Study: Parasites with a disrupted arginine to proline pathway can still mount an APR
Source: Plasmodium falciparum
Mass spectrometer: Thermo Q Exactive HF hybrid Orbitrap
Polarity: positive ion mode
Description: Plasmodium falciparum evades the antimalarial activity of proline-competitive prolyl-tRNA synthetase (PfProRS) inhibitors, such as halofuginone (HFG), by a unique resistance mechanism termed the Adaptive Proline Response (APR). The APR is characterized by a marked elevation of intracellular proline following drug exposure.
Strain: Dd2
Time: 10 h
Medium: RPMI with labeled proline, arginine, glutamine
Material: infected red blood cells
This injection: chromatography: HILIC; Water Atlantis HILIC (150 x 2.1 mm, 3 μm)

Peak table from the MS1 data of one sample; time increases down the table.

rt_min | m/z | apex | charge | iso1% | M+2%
7.66 | 584.785 | 6.4e5 | - | - | -
7.67 | 374.857 | 3.9e6 | - | - | -
7.67 | 352.875 | 3.6e6 | - | - | -
7.67 | 306.870 | 3.2e6 | - | - | -
7.67 | 198.185 | 3.0e6 | - | - | -
7.67 | 442.845 | 2.5e6 | 1 | 3 | -
7.67 | 426.829 | 1.7e6 | - | - | -
7.67 | 510.832 | 1.4e6 | - | - | -
7.67 | 516.798 | 9.7e5 | - | - | -
7.67 | 448.811 | 6.0e5 | - | - | -
7.67 | 130.086 | 4.4e5 | - | - | -
7.67 | 310.200 | 4.0e5 | 1 | 21 | -
7.67 | 74.096 | 3.4e6 | - | - | -
7.67 | 568.769 | 5.4e5 | - | - | -
7.68 | 216.085 | 9.6e5 | - | - | -
7.68 | 141.000 | 6.4e5 | - | - | -
7.68 | 502.824 | 1.2e6 | - | - | -
7.68 | 494.816 | 9.2e5 | - | - | -
7.68 | 524.806 | 8.2e5 | - | - | -
7.68 | 404.847 | 2.8e6 | - | - | -
7.68 | 546.788 | 6.5e5 | - | - | -
7.68 | 240.924 | 6.4e5 | - | - | -
7.68 | 330.893 | 6.3e5 | - | - | -
7.68 | 183.974 | 4.1e5 | - | - | -
7.69 | 100.075 | 2.3e6 | - | - | -
7.69 | 234.170 | 4.4e5 | 1 | 16 | -
7.69 | 124.938 | 1.7e6 | - | - | -
7.69 | 102.128 | 7.0e5 | - | - | -
7.69 | 80.131 | 6.4e5 | - | - | -
7.69 | 218.175 | 4.4e5 | 1 | 14 | -
7.70 | 308.221 | 7.2e5 | - | - | -
7.70 | 194.115 | 1.5e6 | 1 | 14 | -
7.70 | 301.074 | 4.8e5 | 1 | 19 | -
7.71 | 140.068 | 4.3e5 | - | - | -
7.71 | 118.065 | 5.0e5 | - | - | -
7.72 | 196.169 | 2.2e6 | - | - | -
7.72 | 106.086 | 1.4e6 | 1 | 5 | -
7.72 | 104.070 | 1.2e6 | - | - | -
7.73 | 108.084 | 2.8e6 | - | - | -
7.73 | 90.073 | 7.0e5 | - | - | -
7.73 | 130.159 | 6.1e5 | - | - | -
7.73 | 74.096 | 3.5e6 | - | - | -
7.73 | 128.068 | 5.3e5 | - | - | -
7.73 | 260.125 | 4.7e5 | - | - | -
7.74 | 124.938 | 1.4e6 | - | - | -
7.74 | 152.048 | 9.4e5 | - | - | -
7.74 | 148.034 | 6.3e5 | - | - | -
7.74 | 288.022 | 6.0e5 | - | - | -
7.74 | 612.323 | 5.1e5 | 1 | 27 | -
7.74 | 284.008 | 4.0e5 | - | - | -
7.75 | 74.096 | 3.7e6 | 1 | 6 | -
7.75 | 104.070 | 1.9e6 | 1 | 7 | 4
7.75 | 86.060 | 5.2e5 | - | - | -
7.75 | 252.159 | 3.5e6 | 1 | 14 | 1
7.75 | 108.084 | 3.2e6 | - | - | -
7.75 | 198.185 | 3.1e6 | - | - | -
7.75 | 87.044 | 6.8e5 | 1 | 8 | -
7.75 | 544.337 | 5.1e5 | - | - | -
7.76 | 196.169 | 2.2e6 | - | - | -
7.77 | 560.310 | 4.5e5 | 1 | 26 | -
7.77 | 248.891 | 1.7e6 | - | - | -
7.78 | 187.225 | 1.2e6 | - | - | -
7.78 | 148.060 | 6.2e5 | - | - | -
7.78 | 90.073 | 4.0e5 | - | - | -
7.78 | 196.878 | 1.3e6 | - | - | -
7.78 | 390.831 | 5.5e5 | - | - | -
7.78 | 322.844 | 5.2e5 | - | - | -
7.79 | 153.077 | 3.8e6 | - | - | -
7.79 | 158.922 | 3.3e6 | - | - | -
7.79 | 300.862 | 1.1e6 | - | - | -
7.79 | 338.860 | 9.3e5 | - | - | -
7.79 | 190.912 | 8.3e5 | - | - | -
7.79 | 368.849 | 4.5e5 | - | - | -
7.79 | 452.853 | 4.3e5 | - | - | -
7.79 | 316.878 | 1.5e6 | 1 | 2 | -
7.79 | 378.899 | 1.1e6 | - | - | -
7.79 | 174.896 | 1.0e6 | - | - | -
7.79 | 384.865 | 4.4e5 | - | - | -
7.79 | 248.891 | 2.7e6 | - | - | -
7.79 | 278.880 | 1.3e6 | - | - | -
7.79 | 310.912 | 9.0e5 | - | - | -
7.79 | 270.873 | 9.0e5 | - | - | -
7.79 | 124.923 | 7.6e5 | - | - | -
7.79 | 219.023 | 7.3e5 | - | - | -
7.79 | 446.887 | 7.3e5 | 1 | 7 | 9
7.79 | 287.010 | 4.2e5 | - | - | -
7.80 | 187.225 | 1.1e6 | - | - | -
7.80 | 100.075 | 2.2e6 | - | - | -
7.80 | 197.041 | 1.5e6 | - | - | -
7.80 | 174.938 | 1.4e6 | - | - | -
7.80 | 182.902 | 6.6e5 | - | - | -
7.80 | 192.024 | 4.2e5 | - | - | -
7.81 | 158.922 | 4.1e6 | - | - | -
7.81 | 162.112 | 1.7e6 | - | - | -
7.81 | 135.067 | 1.1e6 | - | - | -
7.81 | 234.997 | 7.8e5 | - | - | -
7.81 | 88.058 | 4.0e5 | - | - | -
7.81 | 148.060 | 1.4e6 | 1 | 6 | -
7.81 | 213.015 | 1.1e6 | - | - | -
7.81 | 302.984 | 5.6e5 | - | - | -
